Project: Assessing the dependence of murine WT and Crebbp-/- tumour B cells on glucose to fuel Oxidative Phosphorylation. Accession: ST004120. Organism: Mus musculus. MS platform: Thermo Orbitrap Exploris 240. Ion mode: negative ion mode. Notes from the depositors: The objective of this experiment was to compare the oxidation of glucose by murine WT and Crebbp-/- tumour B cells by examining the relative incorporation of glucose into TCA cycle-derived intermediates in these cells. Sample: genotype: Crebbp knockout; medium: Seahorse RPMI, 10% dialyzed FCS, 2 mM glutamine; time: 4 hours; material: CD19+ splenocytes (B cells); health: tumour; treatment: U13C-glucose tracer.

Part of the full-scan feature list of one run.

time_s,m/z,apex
449,411.984,1.5e5
449,286.978,9.5e4
449,793.045,5.1e4
450,174.017,3.5e5
450,732.122,1.2e5
450,396.019,7.9e4
450,755.136,4.6e4
450,310.091,2.8e5
450,318.096,1.2e5
450,171.006,8.9e4
450,381.110,7.3e4
450,277.048,4.5e4
450,243.018,3.8e4
451,418.001,1.3e5
451,505.106,9.9e4
451,629.089,6.9e4
451,630.121,6.5e4
451,527.088,4.4e4
451,316.135,4.2e4
451,652.103,4.2e4
452,482.092,2.6e5
452,310.997,8.9e4
452,591.179,8.4e4
452,106.041,7.1e4
452,444.199,4.9e4
452,613.161,4.9e4
453,130.062,2.1e5
453,364.092,7.9e4
453,152.044,4.6e4
453,185.076,3.9e4
454,341.150,2.4e5
454,277.059,2.2e5
454,424.055,4.7e4
454,677.253,4.3e4
454,552.238,3.7e4
455,191.020,5.9e5
455,546.183,1.2e5
455,319.106,8.8e4
455,488.147,8.0e4
455,693.180,6.3e4
455,406.902,3.9e4
456,313.051,3.5e5
456,165.058,1.0e5
457,353.043,6.9e4
457,229.972,5.2e4
458,198.954,8.9e4
458,235.954,5.2e4
458,568.165,4.2e4
458,269.964,3.7e4
459,170.997,6.7e5
459,206.047,3.5e5
459,377.142,3.0e5
459,355.098,1.3e5
459,272.019,8.0e4
459,168.043,6.8e4
459,305.994,6.1e4
459,156.943,5.4e4
459,312.012,4.8e4
459,167.054,4.3e4
460,173.958,1.1e5
460,250.037,1.1e5
460,240.022,7.8e4
460,421.168,7.6e4
460,174.955,6.6e4
460,290.029,6.0e4
460,343.063,5.9e4
461,239.140,2.7e5
461,232.925,2.0e5
461,154.947,1.8e5
461,272.883,1.6e5
461,187.092,6.7e4
461,276.932,6.1e4
461,266.038,5.9e4
461,208.935,4.8e4
461,201.071,4.6e4
461,246.057,4.2e4
461,255.009,3.7e4
462,281.978,1.7e5
462,108.013,1.3e5
462,195.906,1.1e5
462,319.100,1.0e5
462,297.056,6.1e4
462,632.256,4.8e4
462,122.968,4.3e4
463,116.929,7.7e5
463,331.145,5.1e4
463,258.921,4.7e4
463,365.150,4.3e4
463,215.115,4.2e4
464,356.087,8.7e4
464,589.220,4.9e4
464,273.008,4.8e4
465,334.105,4.3e5
465,154.062,3.8e5
465,276.064,1.2e5
465,241.012,6.2e4
465,487.151,5.1e4
465,502.157,4.4e4
465,292.059,3.0e5
465,201.019,2.1e5
465,207.036,1.5e5
465,503.146,1.3e5
465,397.004,9.4e4
465,229.044,6.7e4
465,322.113,4.9e4
465,394.097,4.5e4
465,454.093,3.7e4
466,100.934,1.1e5
466,308.057,1.0e5
466,165.058,1.0e5
466,182.987,8.8e4
466,321.024,8.3e4
466,200.997,7.8e4
466,497.128,7.5e4
466,183.018,5.9e4
466,351.060,5.4e4
466,298.046,4.7e4
466,714.234,3.8e4
467,329.078,2.3e5
467,649.215,1.2e5
467,109.041,1.2e5
467,345.023,1.2e5
467,320.026,8.2e4
467,423.001,5.7e4
467,706.152,5.0e4
467,230.039,4.8e4
467,342.998,4.4e4
467,664.118,4.3e4
468,481.164,5.7e5
468,567.238,3.5e5
468,692.252,2.3e5
468,329.087,2.1e5
468,735.289,1.8e5
468,686.235,1.4e5
468,459.169,1.0e5
468,460.110,6.6e4
468,854.286,6.4e4
468,243.039,6.3e4
468,538.101,5.4e4
468,540.176,5.1e4
468,860.303,4.9e4
468,811.250,4.4e4
468,327.013,4.3e4
468,591.052,4.2e4
468,126.020,4.1e4
469,127.051,6.9e5
469,475.147,4.9e5
469,314.110,5.4e4
469,778.326,4.9e4
469,344.027,4.9e4
469,101.072,4.3e4
469,321.031,3.8e4
470,135.093,6.9e5
470,643.198,1.8e5
470,146.059,1.6e5
470,497.139,8.4e4
470,336.898,4.8e4
470,669.135,4.7e4
470,300.026,4.5e4
470,320.031,4.0e4
470,143.046,3.8e4
471,265.021,1.1e5
471,476.108,7.0e4
471,635.200,6.1e4
471,672.219,5.8e4
471,433.072,4.0e4
472,467.148,2.9e5
472,461.131,2.0e5
472,629.183,1.1e5
472,678.236,1.0e5
472,315.071,9.0e4
472,725.195,5.5e4
473,510.185,3.8e5
473,277.115,3.6e5
473,514.107,1.4e5
473,445.154,4.5e4
473,492.125,4.3e4
474,114.020,3.2e5
474,106.041,1.8e5
474,453.133,1.4e5
474,95.025,1.2e5
474,315.062,1.1e5
474,721.273,8.1e4
474,664.221,7.5e4
474,519.124,7.2e4
474,615.167,6.6e4
474,658.204,4.8e4
474,92.025,4.6e4
475,557.144,1.9e5
475,263.100,1.2e5
475,133.051,9.9e4
475,562.160,9.6e4
475,447.116,9.3e4
475,314.097,8.0e4
475,131.050,7.8e4
475,768.232,4.0e4
475,323.073,3.8e4
476,285.082,6.2e5
476,496.169,1.4e5
476,500.091,1.2e5
476,553.222,1.2e5
476,300.081,1.0e5
476,193.021,8.7e4
476,301.047,7.0e4
476,132.043,6.8e4
476,424.033,5.0e4
476,251.005,4.8e4
476,301.055,4.5e4
476,307.064,4.2e4
476,347.053,4.1e4
476,331.008,4.0e4
476,433.100,3.9e4
477,153.028,1.9e5
477,321.079,9.0e4
477,349.066,7.5e4
477,505.108,6.4e4
477,382.989,6.1e4
477,307.008,4.0e4
477,305.011,5.8e5
477,320.090,1.8e5
477,187.004,1.1e5
477,350.069,1.1e5
477,306.011,5.3e4
477,226.996,5.0e4
477,78.919,4.5e4
478,195.051,2.1e5
478,368.038,8.3e4
478,873.190,4.1e4
478,276.932,4.0e4
479,154.947,6.5e4
479,203.056,4.3e4
479,235.954,4.2e4
479,496.110,4.0e4
479,373.055,3.9e4
480,667.119,4.4e5
480,172.958,3.8e5
480,206.047,1.5e5
480,672.136,1.5e5
480,148.053,1.5e5
480,321.130,1.2e5
480,377.142,1.2e5
480,329.124,1.1e5
480,666.115,5.3e4
480,173.957,4.9e4
481,662.102,4.8e5
481,545.070,9.4e4
481,540.054,8.6e4
481,306.064,7.5e4
481,76.519,5.9e4
481,250.037,5.5e4
481,122.968,3.7e4
482,539.146,2.6e5
482,221.077,1.1e5
482,258.921,4.2e4
482,658.157,4.2e4
482,750.234,4.0e4
483,311.093,6.9e5
483,324.094,2.1e5
483,344.023,1.3e5
483,350.040,1.1e5
483,653.140,7.3e4
483,310.090,6.2e4
483,333.124,5.5e4
483,431.091,4.6e4
483,366.005,4.5e4
483,410.050,4.4e4
483,156.943,4.1e4
484,517.164,4.4e5
484,613.160,3.9e5
484,272.089,1.6e5
484,657.125,9.8e4
484,76.520,7.3e4
484,344.032,6.5e4
484,728.252,6.3e4
484,488.027,5.3e4
484,651.106,5.0e4
484,846.231,4.9e4
484,390.981,4.8e4
484,333.075,4.6e4
484,327.104,4.0e4
484,618.177,3.7e4
485,116.929,4.9e5
485,321.087,2.7e5
485,635.143,2.4e5
485,152.535,1.3e5
485,824.248,8.0e4
485,446.091,7.4e4
485,404.053,4.1e4
485,354.061,4.0e4
486,307.075,1.7e5
486,121.041,1.1e5
486,288.066,5.6e4
486,513.058,4.5e4
486,426.035,4.1e4
486,310.079,3.8e4
487,304.061,2.5e5
487,379.116,1.6e5
487,99.045,1.3e5
487,83.025,7.4e4
487,208.020,7.4e4
487,540.150,6.1e4
487,172.993,5.0e4
488,475.111,2.8e5
488,497.093,2.1e5
488,491.076,1.5e5
488,708.182,7.2e4
488,515.091,4.2e4
488,306.049,3.8e4
489,168.028,7.1e5
489,320.011,2.6e5
489,188.056,1.0e5
489,382.550,9.5e4
489,766.108,9.2e4
489,809.156,6.4e4
489,461.160,5.1e4
489,418.069,4.6e4
489,702.165,3.9e4
489,686.200,3.8e4
490,147.030,5.3e5
490,146.042,2.6e5
490,231.062,1.7e5
490,313.004,5.5e4
490,244.023,5.4e4
490,326.125,5.3e4
490,453.136,5.2e4
490,440.051,4.8e4
490,737.257,4.7e4
490,814.172,4.6e4
490,201.040,4.3e4
490,396.166,4.1e4
490,372.971,4.0e4
490,660.112,3.9e4
490,149.056,7.5e5
490,73.030,5.2e5
490,139.007,3.4e5
490,146.043,3.3e5
490,148.050,2.9e5
490,105.039,1.3e5
490,146.039,7.5e4
490,542.133,6.8e4
490,501.084,6.1e4
490,189.040,6.0e4
490,711.169,5.7e4
490,294.102,5.2e4
490,493.109,4.4e4
490,443.038,4.3e4
490,182.046,4.0e4
491,272.883,5.8e5
491,201.981,5.7e5
491,337.063,5.6e5
491,104.035,5.1e5
491,172.958,3.5e5
491,195.906,3.1e5
491,305.045,2.9e5
491,175.025,2.0e5
491,246.971,1.9e5
491,184.971,1.9e5
491,135.971,1.8e5
491,568.222,1.8e5
491,397.988,1.8e5
491,173.046,1.7e5
491,227.961,1.6e5
491,145.014,1.2e5
491,136.991,9.8e4
491,107.045,8.6e4
491,266.940,7.5e4
491,265.148,6.7e4
491,506.098,6.6e4
491,353.037,6.2e4
491,191.056,6.1e4
491,306.041,5.3e4
491,590.203,5.2e4
491,515.044,4.8e4
491,155.045,4.7e4
491,144.030,4.5e4
491,146.053,4.3e4
491,338.073,3.9e4
491,695.204,3.9e4
491,105.019,3.7e4
492,331.046,5.3e5
492,110.985,4.4e5
492,318.091,1.8e5
492,202.003,1.5e5
492,130.042,8.3e4
492,689.187,7.6e4
492,106.042,7.3e4
492,340.073,4.3e4
492,186.041,3.8e4
492,207.015,3.8e4
492,133.052,3.8e4
493,261.073,6.7e5
493,526.169,4.5e5
493,293.099,2.8e5
493,280.020,1.9e5
493,331.055,1.9e5
493,478.099,1.9e5
493,500.081,1.5e5
493,322.073,1.5e5
493,484.116,1.3e5
493,548.151,1.3e5
